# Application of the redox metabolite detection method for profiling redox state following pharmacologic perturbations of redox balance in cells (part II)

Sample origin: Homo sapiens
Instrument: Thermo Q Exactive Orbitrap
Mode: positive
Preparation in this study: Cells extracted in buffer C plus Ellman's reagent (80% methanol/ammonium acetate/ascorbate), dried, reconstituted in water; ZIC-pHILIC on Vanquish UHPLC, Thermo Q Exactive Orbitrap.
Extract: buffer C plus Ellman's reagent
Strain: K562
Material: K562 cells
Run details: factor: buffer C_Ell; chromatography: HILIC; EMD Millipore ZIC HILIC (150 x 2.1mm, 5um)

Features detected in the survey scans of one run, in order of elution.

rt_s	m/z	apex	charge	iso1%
1121	123.117	5.0e4	-	-
1124	296.051	1.5e5	-	-
1124	253.179	5.2e4	-	-
1126	130.957	6.0e5	-	-
1126	252.025	1.9e5	-	-
1126	98.984	9.2e4	-	-
1128	128.948	9.1e5	-	-
1128	256.058	1.2e5	-	-
1128	307.895	1.0e5	-	-
1128	939.747	9.6e4	-	-
1130	484.843	1.6e5	-	-
1130	352.899	1.1e5	-	-
1132	128.937	3.0e5	-	-
1132	815.747	2.9e5	-	-
1132	128.944	2.8e5	-	-
1132	795.737	2.2e5	-	-
1132	128.969	1.9e5	-	-
1132	348.989	1.6e5	-	-
1132	268.893	1.4e5	-	-
1132	425.287	1.3e5	-	-
1132	907.777	1.2e5	-	-
1132	84.963	1.1e5	-	-
1134	612.837	8.6e5	-	-
1134	645.810	7.7e5	-	-
1134	316.188	5.8e5	1	22
1134	128.992	5.0e5	-	-
1134	590.855	3.7e5	-	-
1134	625.802	2.6e5	-	-
1134	562.329	1.4e5	-	-
1134	378.905	1.2e5	-	-
1134	70.753	1.2e5	-	-
1134	261.121	1.1e5	-	-
1136	550.837	9.5e5	-	-
1136	466.841	9.3e5	-	-
1136	665.820	9.3e5	-	-
1136	561.828	9.3e5	-	-
1136	634.819	8.6e5	-	-
1136	707.810	8.3e5	-	-
1136	623.828	8.1e5	-	-
1136	601.847	7.9e5	-	-
1136	605.792	7.1e5	-	-
1136	455.864	6.6e5	-	-
1136	656.802	6.4e5	-	-
1136	398.884	6.4e5	-	-
1136	771.783	6.3e5	-	-
1136	729.792	6.1e5	-	-
1136	667.792	5.9e5	-	-
1136	813.775	5.9e5	-	-
1136	625.785	5.3e5	-	-
1136	954.684	5.0e5	-	-
1136	886.766	4.9e5	-	-
1136	866.757	4.8e5	-	-
1136	358.917	4.7e5	-	-
1136	811.801	4.1e5	-	-
1136	751.773	4.1e5	-	-
1136	888.740	3.6e5	-	-
1136	910.721	3.3e5	-	-
1136	835.756	3.2e5	-	-
1136	444.873	3.2e5	-	-
1136	837.726	3.2e5	-	-
1136	853.792	2.9e5	-	-
1136	572.802	2.8e5	-	-
1136	700.766	2.7e5	-	-
1136	959.755	2.6e5	-	-
1136	773.754	2.4e5	-	-
1136	624.329	2.3e5	-	-
1136	948.764	2.2e5	-	-
1136	908.745	2.2e5	-	-
1136	500.329	1.9e5	-	-
1136	551.339	1.7e5	-	-
1136	772.284	1.7e5	-	-
1136	688.303	1.5e5	-	-
1136	350.986	1.4e5	-	-
1136	590.807	1.4e5	-	-
1136	80.085	1.2e5	-	-
1136	730.293	1.2e5	-	-
1136	75.200	1.1e5	-	-
1136	72.758	1.0e5	-	-
1136	77.642	9.2e4	-	-
1136	89.417	9.0e4	-	-
1139	791.792	8.7e5	-	-
1139	928.757	8.3e5	-	-
1139	466.855	7.9e5	-	-
1139	413.873	7.5e5	-	-
1139	603.820	7.5e5	-	-
1139	780.801	7.4e5	-	-
1139	559.855	7.1e5	-	-
1139	685.828	7.0e5	-	-
1139	528.855	7.0e5	-	-
1139	749.801	7.0e5	-	-
1139	718.802	6.9e5	1	22
1139	477.846	6.8e5	-	-
1139	360.878	6.8e5	-	-
1139	802.784	6.7e5	-	-
1139	413.860	6.4e5	-	-
1139	234.905	6.3e5	-	-
1139	583.810	6.0e5	-	-
1139	687.800	5.9e5	-	-
1139	833.785	5.8e5	-	-
1139	727.819	5.5e5	-	-
1139	875.774	5.2e5	-	-
1139	864.783	5.1e5	-	-
1139	769.811	5.1e5	-	-
1139	274.894	4.8e5	-	-
1139	870.701	4.7e5	-	-
1139	709.784	4.6e5	-	-
1139	884.792	4.5e5	-	-
1139	740.784	4.4e5	-	-
1139	848.719	4.4e5	-	-
1139	932.702	4.3e5	-	-
1139	950.738	4.2e5	-	-
1139	793.764	4.1e5	-	-
1139	610.864	4.0e5	-	-
1139	968.773	3.8e5	-	-
1139	274.935	3.7e5	-	-
1139	694.846	3.7e5	-	-
1139	855.765	3.7e5	-	-
1139	762.764	3.7e5	-	-
1139	340.860	3.4e5	-	-
1139	371.882	3.3e5	-	-
1139	895.783	3.0e5	-	-
1139	464.856	2.8e5	-	-
1139	582.339	2.6e5	-	-
1139	919.738	2.5e5	-	-
1139	102.974	2.5e5	-	-
1139	157.083	2.4e5	-	-
1139	484.895	2.3e5	-	-
1139	822.740	2.3e5	-	-
1139	689.773	2.2e5	-	-
1139	380.849	2.1e5	-	-
1139	784.743	2.0e5	-	-
1139	753.745	2.0e5	-	-
1139	307.895	1.8e5	-	-
1139	540.348	1.7e5	-	-
1139	317.915	1.7e5	-	-
1139	73.196	1.6e5	-	-
1139	655.329	1.6e5	-	-
1139	941.719	1.6e5	-	-
1139	778.827	1.6e5	-	-
1139	553.312	1.5e5	-	-
1139	235.013	1.4e5	-	-
1139	728.321	1.2e5	-	-
1139	128.754	9.8e4	-	-
1141	497.855	8.8e5	-	-
1141	696.819	8.5e5	-	-
1141	844.774	8.2e5	-	-
1141	128.960	6.9e5	-	-
1141	643.837	6.2e5	-	-
1141	800.810	5.7e5	-	-
1141	488.839	5.4e5	-	-
1141	234.908	4.2e5	-	-
1141	711.755	4.0e5	-	-
1141	897.755	3.2e5	-	-
1141	824.765	3.2e5	-	-
1141	674.837	3.1e5	-	-
1141	917.765	3.0e5	-	-
1141	447.347	2.8e5	-	-
1141	517.864	2.6e5	-	-
1141	635.320	2.2e5	-	-
1141	365.126	2.1e5	-	-
1141	976.665	2.0e5	-	-
1141	666.321	1.8e5	-	-
1141	677.310	1.6e5	-	-
1141	765.740	1.3e5	-	-
1141	708.813	1.3e5	-	-
1141	467.357	1.2e5	-	-
1141	275.032	1.0e5	-	-
1141	549.868	9.8e4	-	-
1143	678.769	3.9e5	-	-
1143	128.961	3.7e5	-	-
1143	128.944	2.3e5	-	-
1143	320.904	2.2e5	-	-
1143	783.776	2.1e5	-	-
1143	644.339	2.0e5	-	-
1143	877.746	1.8e5	-	-
1143	297.921	1.6e5	-	-
1143	929.759	1.3e5	-	-
1143	466.886	1.3e5	-	-
1143	823.294	1.2e5	-	-
1145	128.915	3.3e5	-	-
1145	128.970	1.9e5	-	-
1145	378.879	1.7e5	-	-
1145	615.311	1.4e5	-	-
1145	312.907	1.4e5	-	-
1145	374.857	8.7e4	-	-
1147	378.905	1.2e5	-	-
1147	236.072	5.8e4	-	-
1149	162.953	1.2e5	-	-
1149	186.912	1.2e5	-	-
1149	990.754	1.2e5	-	-
1149	206.943	1.1e5	-	-
1149	101.060	6.7e4	-	-
1149	753.746	6.2e4	-	-
1151	729.245	3.8e5	-	-
1151	166.975	3.3e5	-	-
1151	286.928	2.2e5	-	-
1151	256.058	1.2e5	-	-
1151	140.068	9.5e4	-	-
1151	266.897	8.8e4	-	-
1154	582.272	1.8e5	-	-
